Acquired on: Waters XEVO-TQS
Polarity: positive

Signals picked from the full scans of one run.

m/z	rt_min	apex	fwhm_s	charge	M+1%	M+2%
235.755	9.50	4.7e7	14	-	-	-
235.691	9.50	4.7e7	14	-	-	-
235.627	9.50	4.5e7	16	-	-	-
236.011	9.50	4.5e7	16	-	-	-
233.578	9.50	4.3e7	14	-	-	-
236.139	9.50	4.3e7	16	-	-	-
234.154	9.50	4.3e7	16	-	-	-
236.267	9.50	4.0e7	16	-	-	-
234.218	9.50	4.0e7	14	-	-	-
235.563	9.50	4.0e7	14	-	-	-
233.514	9.50	4.0e7	14	-	-	-
236.075	9.50	3.9e7	16	-	-	-
236.203	9.50	3.8e7	14	-	-	-
234.282	9.50	3.7e7	14	-	-	-
233.450	9.50	3.4e7	16	-	-	-
235.499	9.50	3.2e7	16	-	-	-
236.331	9.50	3.1e7	14	-	-	-
234.346	9.50	3.0e7	16	-	-	-
233.386	9.50	2.4e7	10	-	-	-
236.395	9.50	2.2e7	14	-	-	-
237.932	9.50	1.3e7	12	-	-	-
237.868	9.50	1.1e7	12	-	-	-
235.307	9.50	1.1e7	16	-	-	-
237.484	9.50	1.0e7	12	-	-	-
237.420	9.50	8.7e6	10	-	-	-
325.015	9.50	7.3e6	8	-	-	-
324.502	9.50	6.8e6	8	-	-	-
338.269	9.50	6.7e6	8	-	-	-
324.887	9.50	6.6e6	8	-	-	-
324.630	9.50	5.9e6	10	-	-	-
325.207	9.50	5.9e6	8	-	-	-
327.064	9.50	5.6e6	14	-	-	-
326.936	9.50	5.1e6	10	-	-	-
324.951	9.50	5.1e6	12	-	-	-
236.651	9.50	5.0e6	10	-	-	-
338.013	9.50	5.0e6	12	-	-	-
234.859	9.50	4.9e6	22	-	-	-
325.271	9.50	4.7e6	12	-	-	-
234.795	9.50	4.3e6	20	-	-	-
326.743	9.50	4.3e6	12	-	-	-
326.679	9.50	4.2e6	10	-	-	-
327.128	9.50	3.8e6	18	-	-	-
322.838	9.53	7.2e6	8	-	-	-
238.444	9.53	6.2e6	10	-	-	-
322.710	9.53	5.7e6	10	-	-	-
337.948	9.53	5.5e6	10	-	-	-
324.823	9.53	5.4e6	10	-	-	-
338.397	9.53	5.2e6	12	-	-	-
327.256	9.53	5.1e6	8	-	-	-
322.902	9.53	4.9e6	8	-	-	-
324.695	9.53	4.9e6	14	-	-	-
323.030	9.53	4.8e6	10	-	-	-
322.582	9.53	4.5e6	10	-	-	-
338.717	9.53	4.3e6	12	-	-	-
326.615	9.53	4.2e6	18	-	-	-
178.444	9.53	4.2e6	14	-	-	-
326.551	9.53	3.8e6	10	-	-	-
237.164	9.53	3.5e6	18	-	-	-
326.359	9.53	3.1e6	10	-	-	-
235.435	9.57	2.7e7	16	-	-	-
233.322	9.57	7.9e6	14	-	-	-
323.094	9.57	4.5e6	10	-	-	-
322.517	9.57	4.3e6	12	-	-	-
322.966	9.57	3.8e6	10	-	-	-
194.069	9.57	3.6e6	14	-	-	-
325.335	9.57	3.1e6	10	-	-	-
74.443	9.57	2.7e6	18	-	-	-
382.000	9.60	3.2e6	8	-	-	-
139.189	9.60	3.2e6	16	-	-	-
157.824	9.60	2.5e6	14	-	-	-
221.796	9.64	2.0e6	10	-	-	-
179.020	9.67	2.4e6	14	-	-	-
129.071	9.70	2.8e6	12	-	-	-
222.244	9.70	2.7e6	14	-	-	-
73.611	9.74	2.2e6	20	-	-	-
293.512	9.77	4.1e6	20	-	-	-
150.075	9.81	2.9e6	20	-	-	-
88.277	9.84	3.8e6	24	-	-	-
